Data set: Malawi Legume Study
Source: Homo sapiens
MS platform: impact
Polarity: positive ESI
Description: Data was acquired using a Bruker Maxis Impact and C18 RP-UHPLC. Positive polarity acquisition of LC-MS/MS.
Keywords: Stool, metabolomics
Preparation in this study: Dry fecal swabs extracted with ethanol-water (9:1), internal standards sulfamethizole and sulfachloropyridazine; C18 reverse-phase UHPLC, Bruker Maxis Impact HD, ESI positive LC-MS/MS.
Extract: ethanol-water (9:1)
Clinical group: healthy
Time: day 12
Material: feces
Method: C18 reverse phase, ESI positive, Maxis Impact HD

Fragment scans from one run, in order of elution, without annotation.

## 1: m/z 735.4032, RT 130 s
(141.103, 73), (167.120, 67), (169.093, 152), (169.134, 81), (266.149, 143)
(274.141, 217), (337.219, 99), (366.154, 55), (371.193, 559), (372.198, 122)
(430.970, 50), (462.272, 52), (520.007, 53), (543.178, 55), (576.608, 50)
(593.759, 61), (664.371, 62), (735.406, 999)

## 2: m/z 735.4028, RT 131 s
(141.101, 118), (169.095, 205), (195.113, 88), (197.130, 51), (199.113, 57)
(204.092, 62), (266.151, 158), (268.166, 59), (274.137, 238), (294.178, 90)
(337.223, 46), (339.215, 46), (365.222, 94), (371.193, 999), (411.077, 49)
(457.026, 54), (665.366, 75), (735.404, 641)

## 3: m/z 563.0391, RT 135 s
(118.087, 67), (132.011, 63), (138.055, 63), (147.078, 61), (222.023, 54)
(257.087, 56), (271.034, 102), (293.016, 999), (294.013, 167), (295.019, 89)
(309.998, 111), (311.006, 72), (311.039, 65), (362.999, 74), (428.677, 76)
(463.937, 89), (543.046, 61), (559.703, 67)

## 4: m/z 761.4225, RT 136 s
(143.119, 114), (163.040, 88), (199.109, 111), (204.084, 116), (217.117, 248)
(246.143, 91), (271.032, 106), (294.184, 129), (314.114, 88), (314.169, 450)
(315.179, 96), (381.726, 83), (420.268, 163), (447.433, 111), (449.270, 122)
(607.350, 111), (623.029, 104), (761.420, 999)

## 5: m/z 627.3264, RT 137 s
(84.970, 51), (145.987, 48), (204.091, 68), (229.924, 83), (232.928, 61)
(248.921, 87), (267.949, 81), (289.939, 57), (331.958, 93), (395.982, 62)
(413.973, 51), (430.753, 49), (518.400, 52), (542.013, 55), (560.069, 59)
(623.032, 149), (624.037, 999), (625.042, 204)

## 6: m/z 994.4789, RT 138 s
(195.114, 150), (212.138, 210), (217.122, 306), (294.182, 234), (314.172, 739)
(371.197, 195), (388.068, 96), (428.458, 135), (466.233, 156), (512.133, 122)
(607.348, 301), (608.353, 213), (609.348, 112), (652.432, 88), (681.328, 127)
(682.319, 96), (906.142, 93), (994.489, 999)

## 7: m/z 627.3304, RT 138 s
(138.054, 64), (158.100, 52), (201.125, 67), (204.971, 63), (237.035, 66)
(245.944, 70), (247.936, 99), (274.936, 84), (395.975, 70), (477.995, 76)
(479.997, 55), (516.723, 73), (542.012, 91), (598.243, 60), (623.028, 88)
(624.035, 999), (625.033, 281), (627.331, 88)

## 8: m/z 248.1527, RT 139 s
(87.067, 117), (107.046, 206), (112.111, 185), (116.060, 100), (119.049, 120)
(129.073, 103), (147.042, 488), (155.118, 292), (156.121, 189), (190.231, 100)
(210.068, 144), (215.076, 106), (225.091, 999), (226.094, 100), (229.200, 559)
(230.205, 182), (241.046, 106), (248.151, 876)

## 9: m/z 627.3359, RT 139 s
(168.065, 61), (201.121, 64), (204.091, 76), (206.963, 59), (245.936, 127)
(247.930, 83), (250.898, 61), (274.935, 66), (290.950, 71), (327.160, 113)
(351.958, 123), (477.996, 98), (541.016, 66), (542.006, 74), (624.030, 999)
(625.037, 290), (625.156, 69), (627.332, 128)

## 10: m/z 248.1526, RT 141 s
(84.080, 46), (91.056, 41), (112.110, 115), (113.069, 50), (119.050, 131)
(129.138, 64), (155.117, 266), (181.064, 45), (203.223, 54), (207.077, 54)
(210.068, 53), (225.091, 999), (226.092, 181), (227.148, 80), (229.201, 473)
(230.203, 80), (240.142, 94), (248.152, 965)

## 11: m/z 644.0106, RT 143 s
(167.086, 94), (204.089, 182), (215.139, 342), (229.122, 101), (310.173, 81)
(344.023, 85), (354.948, 114), (390.127, 91), (413.234, 88), (488.190, 98)
(496.918, 91), (519.194, 127), (530.284, 104), (640.999, 319), (641.348, 329)
(642.008, 111), (642.352, 85), (644.007, 999)

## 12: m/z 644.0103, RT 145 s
(217.113, 57), (306.996, 68), (307.959, 61), (315.127, 64), (316.983, 90)
(334.933, 57), (337.102, 103), (434.474, 68), (466.143, 70), (489.106, 64)
(517.988, 97), (571.878, 61), (575.260, 70), (578.605, 75), (581.990, 61)
(602.031, 143), (641.007, 77), (644.006, 999)

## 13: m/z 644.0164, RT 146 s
(142.002, 49), (178.023, 43), (241.115, 41), (272.036, 47), (281.133, 43)
(316.990, 49), (353.959, 44), (401.035, 46), (437.693, 44), (450.957, 51)
(452.014, 47), (582.038, 47), (592.153, 44), (604.687, 52), (622.031, 57)
(639.299, 46), (641.007, 109), (644.010, 999)

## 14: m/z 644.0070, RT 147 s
(217.074, 81), (241.039, 69), (245.931, 81), (260.992, 74), (281.971, 93)
(353.133, 72), (374.204, 77), (412.983, 81), (425.703, 120), (451.421, 74)
(458.025, 77), (480.964, 74), (561.720, 69), (602.029, 208), (603.020, 72)
(640.999, 249), (642.334, 74), (644.014, 999)

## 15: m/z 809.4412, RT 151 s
(141.104, 62), (169.093, 66), (171.114, 121), (181.098, 97), (186.080, 51)
(199.112, 101), (204.083, 61), (215.141, 285), (216.139, 72), (229.117, 67)
(301.699, 50), (367.196, 84), (368.201, 75), (383.224, 324), (464.216, 52)
(581.328, 132), (644.019, 57), (809.444, 999)

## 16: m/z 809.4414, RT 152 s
(169.096, 102), (171.117, 55), (181.098, 66), (199.108, 207), (200.124, 52)
(201.125, 68), (209.090, 69), (215.140, 335), (216.144, 100), (367.194, 105)
(383.231, 102), (384.229, 76), (493.278, 69), (581.329, 121), (582.343, 80)
(595.315, 91), (644.007, 65), (809.441, 999)

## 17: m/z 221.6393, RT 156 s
(85.086, 84), (95.034, 52), (107.048, 999), (108.057, 134), (122.067, 64)
(149.059, 47), (182.999, 45), (188.071, 42), (198.948, 64), (199.063, 47)
(200.033, 47), (205.122, 67), (206.089, 94), (206.117, 774), (216.969, 47)
(220.100, 52)

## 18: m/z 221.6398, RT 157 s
(95.049, 46), (107.048, 999), (171.146, 42), (206.119, 317), (207.121, 105)

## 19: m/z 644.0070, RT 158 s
(147.043, 77), (163.039, 70), (178.011, 63), (213.123, 79), (243.937, 79)
(306.990, 63), (330.970, 77), (355.167, 65), (406.000, 72), (478.449, 72)
(488.490, 83), (517.280, 68), (587.165, 70), (598.964, 79), (602.005, 81)
(602.041, 92), (640.991, 101), (644.006, 999)

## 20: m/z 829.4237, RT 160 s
(169.133, 169), (195.107, 213), (197.129, 138), (217.120, 729), (314.133, 145)
(314.171, 999), (315.177, 155), (353.023, 128), (365.218, 338), (410.176, 115)
(415.200, 135), (462.105, 111), (492.127, 115), (572.113, 115), (607.350, 125)
(622.035, 118), (664.458, 152), (685.706, 118)

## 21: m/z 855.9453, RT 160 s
(109.028, 146), (126.060, 130), (169.100, 133), (169.133, 140), (204.085, 100)
(274.135, 143), (314.168, 186), (363.262, 107), (369.206, 103), (371.194, 999)
(372.191, 196), (443.187, 113), (443.505, 103), (477.250, 107), (588.890, 120)
(686.371, 137), (740.962, 113), (853.394, 110)

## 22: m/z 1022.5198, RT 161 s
(168.064, 81), (245.150, 228), (247.164, 102), (294.183, 186), (342.204, 999)
(343.165, 125), (343.205, 141), (495.314, 110), (610.291, 84), (635.378, 322)
(665.830, 86), (681.315, 275), (716.241, 89), (726.900, 102), (751.379, 97)
(838.144, 84), (982.082, 92), (1022.521, 722)

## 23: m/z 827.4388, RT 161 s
(168.072, 121), (204.087, 84), (217.116, 424), (218.123, 153), (229.148, 103)
(236.155, 100), (303.330, 92), (314.173, 999), (315.179, 277), (365.214, 195)
(369.211, 92), (493.588, 90), (543.373, 90), (593.482, 92), (607.844, 95)
(622.999, 87), (655.302, 119), (824.886, 95)

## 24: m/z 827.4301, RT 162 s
(203.011, 75), (203.052, 52), (217.119, 228), (267.192, 57), (314.170, 999)
(314.281, 52), (365.226, 65), (394.931, 52), (460.731, 69), (514.403, 50)
(539.561, 62), (586.252, 74), (591.030, 54), (607.341, 142), (611.355, 54)
(612.612, 50), (683.286, 67), (793.679, 57)

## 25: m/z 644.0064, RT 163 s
(126.054, 30), (186.084, 26), (213.122, 27), (273.949, 24), (284.121, 24)
(394.682, 23), (410.911, 30), (467.352, 29), (512.592, 25), (537.951, 24)
(569.521, 23), (602.020, 51), (611.065, 24), (634.345, 30), (638.229, 36)
(640.998, 205), (642.338, 28), (644.012, 999)

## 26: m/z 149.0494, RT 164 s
(98.989, 292), (105.033, 999), (141.996, 430)

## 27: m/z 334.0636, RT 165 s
(109.063, 226), (123.042, 207), (136.074, 245), (146.068, 226), (149.058, 999)
(150.065, 565), (162.056, 377), (171.031, 302), (180.979, 207), (198.999, 292)
(209.127, 330), (213.017, 236), (242.014, 236), (245.924, 292), (279.166, 226)
(295.106, 236), (324.147, 283), (332.043, 273)

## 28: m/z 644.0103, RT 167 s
(168.062, 58), (187.146, 65), (197.131, 95), (213.123, 147), (230.054, 58)
(335.953, 72), (433.219, 63), (453.051, 72), (546.913, 112), (571.726, 137)
(575.958, 79), (587.158, 84), (602.017, 91), (622.688, 75), (624.318, 70)
(634.779, 63), (640.992, 147), (644.014, 999)

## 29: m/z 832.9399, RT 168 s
(217.115, 463), (218.120, 132), (266.182, 113), (314.169, 999), (318.168, 128)
(325.097, 128), (365.225, 194), (374.178, 144), (436.992, 119), (485.009, 122)
(493.120, 132), (573.587, 110), (611.351, 150), (612.500, 132), (627.589, 135)
(633.855, 116), (829.422, 241), (829.923, 125)

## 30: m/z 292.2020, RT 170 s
(98.062, 65), (119.050, 82), (129.142, 102), (147.044, 340), (148.060, 85)
(187.995, 105), (195.093, 82), (204.103, 241), (206.097, 91), (227.980, 62)
(244.085, 79), (245.105, 71), (255.066, 88), (264.049, 76), (275.172, 136)
(285.994, 91), (290.143, 71), (292.205, 999)

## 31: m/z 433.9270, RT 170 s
(86.097, 67), (119.049, 98), (147.043, 999), (172.051, 54), (172.963, 45)
(203.124, 56), (204.102, 399), (221.130, 68), (271.059, 124), (274.186, 108)
(275.178, 285), (292.199, 336), (321.196, 64), (334.171, 48), (348.121, 64)
(378.734, 44), (421.210, 50), (432.202, 49)

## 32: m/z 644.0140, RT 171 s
(161.196, 90), (163.044, 131), (178.021, 87), (238.157, 78), (254.022, 115)
(265.935, 92), (388.141, 84), (453.078, 81), (462.033, 92), (477.987, 101)
(575.055, 81), (602.026, 246), (612.778, 92), (641.003, 151), (641.409, 123)
(642.248, 101), (642.388, 165), (644.010, 999)

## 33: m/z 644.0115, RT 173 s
(146.059, 94), (208.064, 83), (230.009, 88), (269.954, 97), (284.100, 88)
(331.190, 77), (458.716, 94), (467.077, 103), (488.176, 80), (504.777, 77)
(556.499, 91), (579.207, 91), (602.022, 225), (602.090, 80), (641.005, 285)
(641.392, 94), (641.514, 106), (644.013, 999)

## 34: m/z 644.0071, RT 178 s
(171.126, 97), (211.147, 70), (259.017, 107), (297.962, 86), (310.174, 81)
(323.010, 73), (372.947, 91), (387.010, 81), (405.133, 76), (519.969, 73)
(562.532, 94), (566.594, 89), (598.134, 73), (602.015, 86), (605.510, 83)
(640.992, 206), (642.036, 78), (644.012, 999)

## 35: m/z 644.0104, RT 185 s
(99.048, 113), (175.119, 103), (199.153, 119), (204.093, 100), (217.060, 93)
(244.028, 110), (393.914, 90), (402.721, 87), (423.135, 103), (503.589, 97)
(572.784, 97), (597.980, 97), (602.025, 148), (617.910, 90), (622.043, 161)
(625.878, 122), (640.908, 113), (644.010, 999)

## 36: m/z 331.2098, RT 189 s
(105.035, 122), (141.981, 62), (149.059, 542), (185.159, 52), (219.050, 31)
(222.008, 52), (233.064, 42), (261.120, 46), (263.084, 33), (264.056, 54)
(275.149, 56), (278.162, 37), (284.927, 37), (310.880, 46), (329.196, 114)
(331.209, 999)

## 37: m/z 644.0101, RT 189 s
(138.090, 80), (141.031, 77), (163.041, 74), (175.113, 83), (228.120, 97)
(255.113, 94), (265.945, 123), (296.176, 103), (301.116, 80), (343.078, 71)
(412.228, 77), (513.897, 80), (522.203, 97), (572.344, 74), (618.942, 97)
(622.024, 74), (640.503, 137), (644.012, 999)

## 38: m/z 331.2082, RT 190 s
(79.056, 29), (112.082, 17), (147.047, 22), (149.059, 244), (149.150, 29)
(162.057, 25), (196.103, 18), (248.087, 18), (253.172, 21), (256.863, 18)
(263.082, 22), (273.042, 16), (277.916, 20), (288.966, 19), (291.013, 22)
(312.190, 21), (329.190, 49), (331.210, 999)

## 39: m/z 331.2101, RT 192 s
(99.078, 17), (139.040, 17), (146.103, 37), (149.060, 194), (169.076, 16)
(171.116, 16), (202.758, 17), (210.121, 30), (218.009, 21), (218.157, 22)
(221.108, 16), (265.107, 27), (286.088, 30), (298.042, 20), (323.978, 19)
(328.860, 17), (329.188, 44), (331.209, 999)

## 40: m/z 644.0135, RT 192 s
(141.100, 92), (178.065, 64), (265.023, 72), (265.163, 72), (291.131, 72)
(408.050, 77), (423.113, 82), (431.087, 77), (440.156, 82), (518.182, 69)
(528.170, 66), (601.993, 100), (602.030, 87), (624.778, 69), (636.719, 72)
(641.017, 100), (641.504, 64), (644.012, 999)

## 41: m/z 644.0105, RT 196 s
(98.977, 69), (183.022, 69), (207.074, 83), (305.100, 91), (328.138, 69)
(331.215, 74), (378.084, 76), (404.083, 86), (416.972, 69), (434.146, 119)
(503.542, 79), (536.966, 69), (542.177, 81), (560.520, 81), (574.793, 69)
(640.989, 88), (642.299, 69), (644.010, 999)

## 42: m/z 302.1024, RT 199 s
(92.117, 226), (121.068, 184), (136.076, 250), (158.101, 208), (162.059, 220)
(174.052, 196), (184.128, 214), (187.093, 202), (221.082, 202), (228.072, 202)
(228.106, 274), (238.157, 202), (240.090, 202), (256.094, 999), (257.099, 292)
(268.039, 190), (273.130, 220), (283.104, 226)

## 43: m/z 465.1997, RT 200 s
(116.980, 62), (117.997, 101), (162.054, 78), (165.018, 62), (170.994, 65)
(200.976, 101), (224.104, 70), (251.144, 67), (256.862, 67), (269.122, 65)
(278.056, 70), (311.060, 65), (322.941, 62), (336.181, 67), (367.136, 70)
(384.184, 72), (445.001, 80), (465.207, 999)

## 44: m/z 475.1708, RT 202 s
(93.066, 95), (184.105, 119), (196.096, 98), (212.107, 86), (230.114, 89)
(252.139, 89), (254.126, 107), (255.110, 101), (271.141, 226), (299.139, 999)
(300.142, 367), (331.220, 92), (334.990, 86), (374.215, 119), (391.878, 86)
(425.284, 150), (432.029, 86), (475.169, 522)

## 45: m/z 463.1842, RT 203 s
(95.042, 39), (116.072, 38), (137.157, 38), (147.032, 51), (173.008, 38)
(174.131, 41), (198.859, 48), (200.131, 39), (302.179, 54), (310.325, 47)
(337.937, 60), (338.248, 53), (344.988, 48), (365.147, 41), (377.068, 53)
(378.161, 44), (448.177, 53), (463.179, 999)

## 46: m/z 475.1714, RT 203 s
(113.069, 79), (155.099, 99), (182.103, 74), (211.124, 122), (212.122, 94)
(225.106, 77), (232.001, 114), (241.139, 85), (255.116, 97), (265.147, 88)
(271.152, 150), (278.059, 122), (299.139, 999), (301.154, 131), (447.868, 108)
(459.100, 82), (472.185, 82), (473.105, 94)

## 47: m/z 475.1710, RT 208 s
(118.927, 95), (153.007, 86), (212.131, 95), (239.304, 92), (299.138, 999)
(300.103, 216), (300.140, 165), (316.087, 86), (346.942, 86), (349.116, 83)
(362.194, 103), (362.734, 130), (421.722, 95), (431.933, 92), (460.725, 106)
(473.142, 92), (473.228, 100), (475.171, 402)

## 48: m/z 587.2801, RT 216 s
(164.071, 60), (211.126, 68), (269.126, 59), (283.139, 45), (284.151, 65)
(295.162, 50), (343.104, 51), (343.166, 999), (344.168, 195), (392.202, 48)
(430.005, 70), (464.231, 103), (465.228, 53), (466.234, 122), (471.919, 51)
(559.154, 59), (560.320, 51), (580.956, 54)

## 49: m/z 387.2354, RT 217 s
(115.059, 158), (145.100, 341), (173.101, 132), (183.958, 124), (268.970, 124)
(272.089, 120), (289.894, 120), (291.135, 154), (312.934, 137), (339.248, 137)
(346.081, 107), (352.146, 128), (354.227, 115), (371.182, 196), (372.269, 171)
(385.212, 141), (385.258, 128), (387.239, 999)

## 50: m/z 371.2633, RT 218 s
(105.034, 333), (149.061, 494), (227.139, 838), (233.236, 632), (246.997, 413)
(247.940, 425), (251.924, 609), (276.935, 356), (283.169, 344), (328.987, 356)
(338.005, 368), (339.026, 436), (340.043, 597), (348.008, 551), (349.010, 368)
(358.000, 586), (369.182, 505), (371.263, 999)

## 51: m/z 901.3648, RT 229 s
(139.094, 85), (151.012, 116), (186.077, 82), (217.097, 71), (370.114, 71)
(412.080, 79), (450.473, 102), (467.350, 71), (532.856, 110), (559.461, 76)
(663.966, 71), (715.188, 79), (716.075, 74), (771.461, 74), (777.326, 93)
(873.887, 71), (898.375, 110), (901.360, 999)

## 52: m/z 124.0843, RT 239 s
(83.064, 163), (84.960, 129), (124.088, 999)

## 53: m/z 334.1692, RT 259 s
(105.034, 999), (133.096, 403), (149.059, 660), (161.027, 467), (176.043, 435)
(192.964, 403), (196.120, 403), (245.935, 483), (248.153, 419), (255.168, 435)
(256.155, 403), (298.131, 580), (306.948, 419), (306.974, 548), (310.125, 467)
(316.088, 709), (332.180, 660), (334.173, 483)

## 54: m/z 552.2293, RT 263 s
(279.047, 95), (350.890, 89), (388.081, 98), (395.227, 305), (413.244, 438)
(414.034, 98), (414.241, 153), (431.246, 141), (436.762, 95), (465.491, 95)
(475.091, 121), (493.189, 153), (511.204, 302), (512.203, 150), (513.162, 104)
(529.215, 999), (530.224, 561), (531.215, 132)

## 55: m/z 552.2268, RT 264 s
(123.010, 128), (277.109, 115), (341.027, 115), (358.991, 134), (395.229, 167)
(413.240, 606), (414.242, 141), (431.251, 508), (468.869, 118), (493.198, 387)
(494.194, 131), (495.206, 121), (499.293, 128), (511.207, 583), (512.197, 174)
(529.214, 999), (530.211, 334), (531.222, 187)

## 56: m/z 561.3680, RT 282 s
(105.057, 103), (137.129, 94), (144.078, 129), (157.076, 85), (167.056, 100)
(219.064, 82), (228.938, 94), (314.169, 118), (367.333, 311), (382.323, 100)
(398.126, 91), (435.653, 85), (511.313, 79), (525.374, 88), (534.881, 91)
(558.279, 138), (559.350, 182), (561.364, 999)

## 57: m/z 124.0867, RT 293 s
(123.094, 47), (124.007, 45), (124.037, 55), (124.087, 999)

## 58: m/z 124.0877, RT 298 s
(107.058, 55), (124.088, 999)

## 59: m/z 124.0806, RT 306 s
(83.059, 999), (84.961, 507)

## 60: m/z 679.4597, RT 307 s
(132.989, 38), (184.077, 41), (224.824, 38), (297.016, 51), (320.027, 61)
(358.862, 38), (416.178, 36), (504.076, 43), (537.500, 39), (538.517, 100)
(593.107, 42), (598.298, 36), (615.069, 52), (622.025, 51), (672.368, 41)
(677.347, 68), (677.479, 45), (679.459, 999)
